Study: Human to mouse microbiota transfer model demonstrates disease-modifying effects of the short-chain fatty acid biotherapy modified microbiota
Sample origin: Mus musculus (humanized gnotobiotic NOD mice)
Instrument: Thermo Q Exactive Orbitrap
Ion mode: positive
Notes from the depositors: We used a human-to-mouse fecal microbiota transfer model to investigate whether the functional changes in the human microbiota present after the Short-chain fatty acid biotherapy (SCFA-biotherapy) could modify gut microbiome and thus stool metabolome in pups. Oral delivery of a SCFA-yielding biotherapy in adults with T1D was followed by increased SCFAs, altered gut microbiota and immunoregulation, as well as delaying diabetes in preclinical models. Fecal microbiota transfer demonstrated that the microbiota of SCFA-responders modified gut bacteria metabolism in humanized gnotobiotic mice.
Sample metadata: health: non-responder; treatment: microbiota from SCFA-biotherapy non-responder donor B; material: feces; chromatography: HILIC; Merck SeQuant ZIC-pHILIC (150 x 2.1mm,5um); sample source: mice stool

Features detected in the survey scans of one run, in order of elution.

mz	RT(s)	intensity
622.317	295	1.1e6
305.150	295	1.1e6
285.169	295	1.0e6
318.182	295	1.0e6
86.096	295	1.0e6
259.166	295	1.0e6
334.178	296	2.6e6
360.238	296	2.3e6
367.210	296	1.9e6
244.202	296	1.6e6
299.161	296	1.4e6
333.157	296	1.4e6
404.264	296	1.3e6
283.154	296	1.3e6
329.172	296	1.3e6
371.260	296	1.3e6
495.282	296	1.1e6
349.201	296	1.1e6
348.193	296	1.0e6
294.215	296	9.9e5
400.233	296	9.8e5
556.300	297	4.3e6
338.173	297	3.2e6
347.243	297	3.1e6
364.270	297	3.1e6
204.124	297	3.1e6
328.223	297	2.7e6
345.228	297	2.6e6
137.096	297	2.6e6
397.199	297	2.5e6
325.201	297	2.4e6
444.259	297	2.4e6
439.256	297	2.4e6
251.165	297	2.3e6
403.256	297	2.2e6
336.193	297	2.2e6
466.293	297	2.2e6
324.193	297	1.9e6
227.129	297	1.9e6
427.207	297	1.9e6
605.343	297	1.8e6
219.139	297	1.8e6
351.192	297	1.8e6
325.177	297	1.8e6
209.118	297	1.7e6
488.236	297	1.7e6
522.248	297	1.7e6
458.275	297	1.7e6
484.303	297	1.6e6
342.203	297	1.6e6
412.306	297	1.5e6
456.284	297	1.4e6
307.167	297	1.4e6
496.305	297	1.4e6
350.174	297	1.4e6
534.294	297	1.4e6
364.188	297	1.3e6
367.187	297	1.3e6
410.226	297	1.3e6
424.208	297	1.3e6
239.164	297	1.3e6
237.149	297	1.1e6
409.198	297	1.1e6
328.188	297	1.1e6
292.213	297	1.1e6
400.270	297	1.1e6
682.367	297	1.1e6
437.194	297	1.1e6
460.254	297	1.1e6
285.183	297	1.1e6
404.212	297	1.0e6
288.180	297	9.9e5
351.156	298	5.1e6
359.229	298	4.5e6
344.183	298	4.5e6
549.293	298	3.8e6
410.164	298	3.0e6
395.181	298	2.7e6
332.183	298	2.5e6
415.219	298	2.3e6
442.317	298	2.3e6
337.177	298	2.2e6
444.214	298	2.2e6
433.267	298	1.9e6
490.277	298	1.7e6
349.259	298	1.7e6
195.139	298	1.7e6
343.212	298	1.7e6
307.191	298	1.6e6
245.139	298	1.6e6
448.231	298	1.6e6
271.166	298	1.4e6
213.124	298	1.3e6
545.290	298	1.3e6
289.179	298	1.2e6
376.232	298	1.2e6
450.250	298	1.1e6
458.237	298	1.1e6
420.212	298	1.0e6
509.263	298	9.9e5
379.188	298	9.8e5
369.166	299	3.1e6
326.173	299	2.8e6
488.265	299	1.9e6
385.220	299	1.5e6
363.238	299	1.1e6
247.133	299	1.1e6
1014.514	299	1.0e6
347.161	299	9.8e5
452.241	300	2.5e6
585.319	300	1.8e6
479.251	300	1.6e6
395.300	300	1.4e6
318.203	301	2.3e6
256.176	301	1.1e6
389.201	302	1.2e6
495.246	302	1.0e6
340.188	303	1.7e6
318.167	304	1.7e6
226.181	305	1.3e6
497.344	306	1.1e6
506.385	306	1.0e6
287.198	308	1.2e6
358.198	309	5.1e6
380.265	309	1.4e6
303.193	309	1.3e6
429.374	309	1.2e6
363.156	310	1.3e6
518.262	312	1.8e6
325.139	313	2.5e6
288.193	313	2.2e6
479.214	313	1.4e6
217.108	313	1.3e6
232.155	314	1.9e6
442.166	314	1.5e6
504.264	314	1.4e6
438.225	314	1.3e6
172.134	314	1.1e6
318.183	314	1.1e6
291.134	314	1.1e6
379.210	314	2.3e6
385.214	314	2.1e6
322.177	314	1.7e6
232.097	314	1.3e6
389.171	314	1.3e6
359.203	314	1.2e6
407.183	314	1.1e6
345.145	314	1.1e6
456.213	314	1.1e6
300.180	314	1.1e6
224.129	314	1.0e6
448.224	315	2.8e6
257.150	315	2.4e6
323.161	315	2.4e6
416.171	315	2.2e6
314.173	315	1.4e6
222.113	315	1.4e6
423.178	315	1.4e6
307.130	315	1.3e6
245.150	315	1.2e6
491.247	315	1.2e6
274.108	315	1.1e6
435.224	315	1.1e6
330.204	315	1.1e6
658.199	316	3.8e6
321.145	316	2.6e6
355.187	316	2.5e6
249.127	316	2.4e6
210.113	316	2.4e6
377.171	316	1.9e6
353.172	316	1.7e6
184.097	316	1.6e6
309.159	316	1.5e6
329.115	316	1.3e6
240.124	317	3.0e6
304.212	317	2.3e6
320.163	317	2.1e6
350.155	317	2.0e6
322.129	317	1.9e6
275.161	317	1.8e6
277.177	317	1.4e6
336.144	317	1.3e6
379.152	317	1.2e6
365.172	317	1.2e6
256.176	317	1.2e6
383.220	317	1.1e6
197.118	317	1.0e6
352.189	317	9.9e5
394.197	318	1.4e6
251.139	318	1.0e6
437.194	318	1.0e6
314.158	318	1.0e6
269.151	319	2.2e6
408.213	319	2.0e6
403.212	319	1.8e6
296.162	319	1.7e6
246.124	319	1.6e6
367.150	319	1.5e6
240.069	319	1.1e6
293.150	319	1.1e6
